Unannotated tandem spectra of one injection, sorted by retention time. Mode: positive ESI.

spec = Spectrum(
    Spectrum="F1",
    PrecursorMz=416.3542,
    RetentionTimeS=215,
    mz=[179.047, 186.121, 189.025, 205.020, 221.041, 221.154, 223.178, 230.076, 231.092, 242.876, 254.095, 282.205, 401.165, 416.351],
    rel=[20, 9, 8, 8, 9, 9, 8, 8, 8, 9, 8, 10, 8, 100]
)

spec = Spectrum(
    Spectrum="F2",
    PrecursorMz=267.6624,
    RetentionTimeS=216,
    mz=[85.029, 101.061, 116.018, 144.014, 162.022, 164.042, 167.065, 177.162, 195.181, 216.145, 239.135, 251.180, 261.140, 266.139],
    rel=[21, 21, 16, 24, 100, 16, 18, 15, 19, 16, 21, 18, 18, 16]
)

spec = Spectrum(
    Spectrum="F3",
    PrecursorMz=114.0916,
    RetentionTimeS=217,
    mz=[114.092],
    rel=[100]
)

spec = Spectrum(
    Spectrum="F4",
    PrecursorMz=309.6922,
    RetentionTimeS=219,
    mz=[76.022, 83.078, 85.029, 106.088, 116.020, 135.116, 153.052, 162.021, 165.020, 176.124, 179.048, 209.149, 239.008, 307.679],
    rel=[21, 12, 19, 12, 28, 12, 14, 68, 12, 12, 100, 13, 18, 12]
)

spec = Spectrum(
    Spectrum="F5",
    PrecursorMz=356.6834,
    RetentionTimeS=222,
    mz=[104.108, 124.999, 144.014, 162.023, 171.126, 179.048, 180.058, 184.074, 185.077, 225.107, 258.111, 335.255, 348.105, 355.175],
    rel=[16, 23, 22, 79, 18, 69, 15, 100, 21, 16, 29, 15, 16, 18]
)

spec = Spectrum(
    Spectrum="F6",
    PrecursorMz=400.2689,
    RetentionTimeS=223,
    mz=[98.930, 109.104, 123.084, 184.072, 197.135, 197.156, 211.080, 213.105, 221.151, 225.185, 314.751, 352.149, 357.110, 400.270],
    rel=[7, 6, 6, 6, 6, 13, 6, 6, 6, 6, 11, 8, 6, 100]
)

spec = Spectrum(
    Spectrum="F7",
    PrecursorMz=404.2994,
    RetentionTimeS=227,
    mz=[123.117, 144.101, 225.148, 227.197, 230.133, 260.133, 288.134, 306.904, 354.106, 358.960, 380.688, 402.139, 402.306, 404.300],
    rel=[9, 10, 11, 9, 15, 9, 11, 11, 10, 13, 10, 14, 12, 100]
)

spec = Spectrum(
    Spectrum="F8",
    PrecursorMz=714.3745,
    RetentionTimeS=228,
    mz=[104.109, 179.051, 184.072, 225.110, 259.074, 297.148, 351.222, 399.655, 422.657, 453.527, 600.549, 698.374, 712.783, 714.376],
    rel=[14, 12, 100, 11, 11, 11, 11, 11, 13, 12, 16, 15, 17, 58]
)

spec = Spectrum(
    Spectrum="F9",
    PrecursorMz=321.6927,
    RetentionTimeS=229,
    mz=[83.087, 87.084, 135.114, 144.015, 162.022, 162.112, 167.093, 179.050, 189.113, 233.166, 238.104, 254.177, 313.702, 321.693],
    rel=[21, 26, 24, 22, 100, 33, 22, 93, 24, 27, 22, 22, 27, 22]
)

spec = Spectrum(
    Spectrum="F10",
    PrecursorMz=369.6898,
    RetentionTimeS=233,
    mz=[125.002, 127.108, 135.116, 159.148, 162.022, 179.050, 184.073, 185.076, 194.152, 229.182, 238.046, 238.132, 244.231, 360.210],
    rel=[14, 13, 13, 11, 36, 43, 100, 20, 11, 11, 12, 12, 11, 13]
)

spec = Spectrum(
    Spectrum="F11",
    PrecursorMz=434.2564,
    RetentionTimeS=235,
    mz=[135.084, 138.021, 139.028, 179.140, 184.073, 191.076, 197.161, 279.231, 311.219, 376.882, 402.486, 408.900, 432.213, 434.258],
    rel=[43, 100, 47, 59, 57, 33, 67, 54, 32, 35, 32, 32, 45, 51]
)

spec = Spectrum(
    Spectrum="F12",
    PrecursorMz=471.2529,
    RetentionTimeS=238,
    mz=[164.062, 170.111, 184.075, 189.033, 190.147, 203.042, 206.147, 254.118, 295.088, 357.093, 357.149, 359.150, 469.243, 471.256],
    rel=[31, 28, 46, 54, 27, 30, 34, 29, 30, 39, 88, 33, 87, 100]
)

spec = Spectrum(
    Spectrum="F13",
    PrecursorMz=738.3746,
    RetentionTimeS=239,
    mz=[171.112, 184.074, 315.108, 354.229, 436.060, 498.795, 511.065, 699.843, 706.258, 721.366, 734.236, 734.743, 735.348, 738.380],
    rel=[20, 65, 15, 18, 17, 17, 22, 19, 16, 18, 18, 16, 16, 100]
)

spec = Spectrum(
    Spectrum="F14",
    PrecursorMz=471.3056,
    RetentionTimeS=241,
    mz=[84.046, 137.130, 166.078, 179.048, 207.126, 233.064, 249.151, 261.113, 283.055, 302.215, 331.184, 469.177, 469.234, 471.304],
    rel=[12, 16, 16, 25, 19, 13, 14, 13, 18, 13, 19, 21, 20, 100]
)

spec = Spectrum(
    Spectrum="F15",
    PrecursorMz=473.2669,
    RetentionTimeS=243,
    mz=[162.019, 177.129, 177.162, 179.049, 188.150, 275.220, 277.216, 309.110, 376.929, 437.213, 455.234, 471.219, 471.254, 471.308],
    rel=[43, 40, 43, 100, 25, 28, 41, 25, 30, 26, 30, 27, 49, 58]
)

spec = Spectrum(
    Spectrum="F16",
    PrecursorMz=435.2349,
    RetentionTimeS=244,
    mz=[88.034, 97.102, 138.021, 167.076, 184.145, 231.065, 231.119, 245.130, 311.070, 361.164, 384.474, 384.654, 401.221, 435.233],
    rel=[26, 25, 23, 23, 22, 22, 30, 22, 24, 23, 26, 28, 29, 100]
)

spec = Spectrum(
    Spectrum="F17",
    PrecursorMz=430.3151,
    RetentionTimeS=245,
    mz=[83.087, 85.023, 104.116, 117.070, 145.047, 157.047, 177.011, 205.219, 249.110, 281.082, 413.135, 414.229, 428.299, 430.317],
    rel=[6, 7, 8, 7, 11, 7, 6, 6, 7, 7, 12, 9, 7, 100]
)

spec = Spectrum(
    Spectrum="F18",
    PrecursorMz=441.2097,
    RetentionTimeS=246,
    mz=[93.051, 171.100, 184.075, 185.106, 211.060, 211.091, 217.978, 261.113, 267.084, 273.940, 309.130, 387.154, 425.320, 441.213],
    rel=[18, 21, 19, 21, 21, 18, 24, 17, 18, 18, 20, 21, 18, 100]
)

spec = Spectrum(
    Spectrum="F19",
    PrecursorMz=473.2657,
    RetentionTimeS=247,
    mz=[95.087, 102.089, 149.125, 162.018, 177.119, 179.049, 180.048, 184.078, 195.136, 227.124, 424.724, 471.304, 471.404, 473.265],
    rel=[25, 31, 20, 34, 31, 87, 24, 22, 35, 26, 21, 52, 22, 100]
)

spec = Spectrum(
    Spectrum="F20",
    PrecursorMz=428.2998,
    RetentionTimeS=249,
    mz=[85.022, 99.081, 107.050, 111.081, 121.102, 142.934, 181.101, 189.166, 201.114, 207.177, 211.095, 249.175, 416.075, 428.299],
    rel=[6, 11, 6, 6, 7, 6, 6, 12, 6, 9, 6, 7, 6, 100]
)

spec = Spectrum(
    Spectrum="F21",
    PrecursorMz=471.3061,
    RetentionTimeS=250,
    mz=[95.090, 116.017, 162.022, 179.048, 179.144, 197.142, 209.155, 252.143, 259.207, 277.216, 278.219, 295.230, 456.243, 471.302],
    rel=[14, 13, 13, 100, 26, 15, 13, 13, 17, 13, 15, 24, 16, 24]
)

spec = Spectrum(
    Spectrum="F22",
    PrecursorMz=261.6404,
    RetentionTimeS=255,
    mz=[93.069, 128.972, 157.112, 183.111, 190.072, 199.125, 205.099, 212.160, 213.058, 223.151, 239.193, 242.125, 245.075, 253.125],
    rel=[53, 44, 87, 58, 49, 49, 76, 56, 53, 49, 87, 100, 47, 69]
)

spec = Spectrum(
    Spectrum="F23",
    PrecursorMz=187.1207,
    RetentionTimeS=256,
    mz=[125.098, 187.120],
    rel=[9, 100]
)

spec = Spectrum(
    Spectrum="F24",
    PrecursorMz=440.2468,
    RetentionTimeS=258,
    mz=[86.007, 97.065, 117.094, 122.033, 143.106, 169.106, 184.072, 187.143, 219.061, 251.129, 319.225, 380.062, 437.258, 440.246],
    rel=[41, 38, 47, 50, 38, 51, 56, 36, 37, 42, 40, 42, 37, 100]
)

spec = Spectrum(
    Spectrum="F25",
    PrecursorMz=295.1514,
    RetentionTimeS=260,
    mz=[83.087, 162.020, 181.029, 181.053, 202.161, 214.923, 219.138, 221.115, 253.188, 270.130, 273.222, 273.248, 293.132, 295.151],
    rel=[11, 16, 14, 15, 8, 10, 14, 13, 12, 13, 10, 19, 7, 100]
)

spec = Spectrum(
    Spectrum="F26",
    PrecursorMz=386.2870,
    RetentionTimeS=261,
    mz=[88.040, 93.067, 107.048, 135.116, 141.091, 144.099, 147.016, 189.165, 204.080, 230.179, 245.109, 309.691, 384.217, 386.289],
    rel=[9, 9, 10, 9, 9, 9, 9, 11, 11, 9, 10, 10, 9, 100]
)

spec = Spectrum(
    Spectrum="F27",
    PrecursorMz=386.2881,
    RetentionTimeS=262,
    mz=[85.030, 91.059, 109.085, 115.963, 116.072, 182.089, 207.174, 228.126, 258.136, 326.158, 339.385, 342.198, 384.278, 386.288],
    rel=[29, 22, 20, 23, 22, 30, 31, 22, 22, 20, 23, 35, 28, 100]
)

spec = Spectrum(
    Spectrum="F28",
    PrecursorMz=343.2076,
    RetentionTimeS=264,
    mz=[107.048, 175.111, 189.118, 209.048, 239.123, 255.162, 264.112, 281.085, 285.066, 297.127, 306.196, 326.047, 327.159, 343.208],
    rel=[13, 14, 14, 11, 11, 11, 19, 15, 12, 14, 17, 18, 12, 100]
)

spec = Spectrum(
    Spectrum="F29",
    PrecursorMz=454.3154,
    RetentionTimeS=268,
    mz=[91.057, 119.093, 145.100, 180.034, 205.131, 207.184, 251.217, 253.061, 258.843, 336.149, 351.211, 408.156, 433.983, 454.318],
    rel=[13, 12, 12, 16, 9, 11, 12, 10, 10, 9, 11, 9, 11, 100]
)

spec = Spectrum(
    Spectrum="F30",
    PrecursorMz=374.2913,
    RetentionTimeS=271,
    mz=[118.085, 131.091, 145.052, 212.088, 231.080, 237.076, 255.127, 279.102, 279.944, 282.138, 313.043, 314.362, 316.661, 374.291],
    rel=[29, 30, 19, 27, 26, 19, 20, 24, 20, 27, 19, 26, 22, 100]
)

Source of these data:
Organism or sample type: Homo sapiens
Mass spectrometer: maXis
Sample: material: skin swab, armpit; method: reverse phase C18, positive ESI, Maxis Impact II; clinical group: healthy; time: Week 7
Dataset: Lululemon clothes study
